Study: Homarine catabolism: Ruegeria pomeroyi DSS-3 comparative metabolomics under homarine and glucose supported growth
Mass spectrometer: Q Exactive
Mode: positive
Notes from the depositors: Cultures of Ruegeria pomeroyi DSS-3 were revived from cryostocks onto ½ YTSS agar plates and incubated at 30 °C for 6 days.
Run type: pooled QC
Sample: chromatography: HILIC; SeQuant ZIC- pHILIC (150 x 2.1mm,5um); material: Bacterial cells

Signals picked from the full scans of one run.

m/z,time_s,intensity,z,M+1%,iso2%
311.2329,70,2.1e4,-,-,-
453.2377,72,1.7e5,-,-,-
290.2689,72,5.7e4,-,-,-
274.2741,72,5.7e4,-,-,-
252.1660,73,1.3e5,-,-,-
730.5327,73,1.3e5,-,-,-
426.2154,73,1.2e5,2,35,-
180.1595,73,6.9e4,-,-,-
119.0687,73,5.2e4,-,-,-
698.3590,74,1.7e5,-,-,-
790.5885,74,1.3e5,-,-,-
624.3140,74,1.1e5,-,-,-
540.3739,74,1.0e5,-,-,-
541.7927,74,9.4e4,-,-,-
694.3276,74,9.3e4,-,-,-
588.3149,74,9.1e4,-,-,-
137.1155,74,7.4e4,-,-,-
599.3889,74,6.5e4,-,-,-
462.3539,74,6.2e4,-,-,-
848.6303,74,5.4e4,-,-,-
564.3909,74,9.0e4,-,-,-
586.4161,74,8.8e4,-,-,-
700.3756,74,7.2e4,-,-,-
136.0217,74,6.9e4,-,-,-
176.1394,74,6.1e4,-,-,-
551.2701,75,1.5e5,-,-,-
512.3798,75,1.5e5,-,-,-
506.3495,75,1.3e5,-,-,-
596.2918,75,1.3e5,-,-,-
458.2535,75,1.2e5,-,-,-
571.8318,75,1.2e5,-,-,-
658.2911,75,1.2e5,-,-,-
656.3491,75,1.1e5,-,-,-
513.3829,75,8.6e4,-,-,-
124.0871,75,6.7e4,-,-,-
402.2658,75,6.3e4,-,-,-
212.1436,75,5.8e4,-,-,-
220.1333,75,5.7e4,-,-,-
118.1229,75,5.6e4,-,-,-
198.1280,75,5.5e4,-,-,-
496.3477,76,1.5e5,-,-,-
538.2863,76,1.5e5,-,-,-
482.3331,76,1.4e5,-,-,-
681.3452,76,1.3e5,-,-,-
600.3210,76,1.3e5,-,-,-
615.4508,76,1.2e5,-,-,-
699.3638,76,8.7e4,-,-,-
504.2421,76,8.4e4,-,-,-
453.7413,76,8.1e4,-,-,-
572.4018,76,6.9e4,-,-,-
462.2852,76,6.6e4,-,-,-
668.3465,76,6.5e4,-,-,-
123.7624,76,6.2e4,-,-,-
468.3168,77,1.4e5,-,-,-
589.2253,77,1.3e5,-,-,-
602.3005,77,1.1e5,-,-,-
600.4304,77,1.1e5,-,-,-
446.2938,77,1.0e5,-,-,-
512.3440,77,9.8e4,-,-,-
570.3835,77,8.6e4,-,-,-
554.3885,77,6.0e4,-,-,-
426.3422,77,5.7e4,-,-,-
540.3018,78,1.7e5,-,-,-
508.2386,78,1.4e5,-,-,-
564.7934,78,1.2e5,-,-,-
481.2473,78,8.3e4,-,-,-
105.0451,78,8.3e4,-,-,-
424.3054,78,8.3e4,-,-,-
439.3088,78,6.3e4,-,-,-
448.3081,79,1.5e5,-,-,-
415.2113,79,1.3e5,-,-,-
542.2805,79,8.5e4,-,-,-
313.1793,79,5.5e4,-,-,-
454.3016,80,1.7e5,-,-,-
424.3266,80,1.3e5,-,-,-
415.1207,80,7.8e4,-,-,-
460.2525,80,7.6e4,-,-,-
474.2691,80,6.1e4,-,-,-
444.2227,81,1.1e5,-,-,-
294.2064,81,1.1e5,-,-,-
624.3155,81,9.9e4,-,-,-
462.3236,81,9.7e4,-,-,-
336.2169,81,9.6e4,-,-,-
287.2004,81,9.3e4,-,-,-
425.2943,81,8.4e4,-,-,-
404.2449,81,5.8e4,-,-,-
546.3853,81,5.4e4,-,-,-
394.2435,82,1.6e5,-,-,-
397.1468,82,1.2e5,-,-,-
473.2648,82,1.2e5,-,-,-
614.3006,82,8.8e4,-,-,-
368.3011,82,7.9e4,-,-,-
348.2152,82,6.7e4,-,-,-
432.2751,82,6.4e4,-,-,-
119.0689,82,4.9e4,-,-,-
516.3738,83,8.9e4,-,-,-
226.9508,83,8.4e4,-,-,-
470.2234,83,8.3e4,-,-,-
440.2862,83,6.2e4,-,-,-
425.3107,84,1.6e5,-,-,-
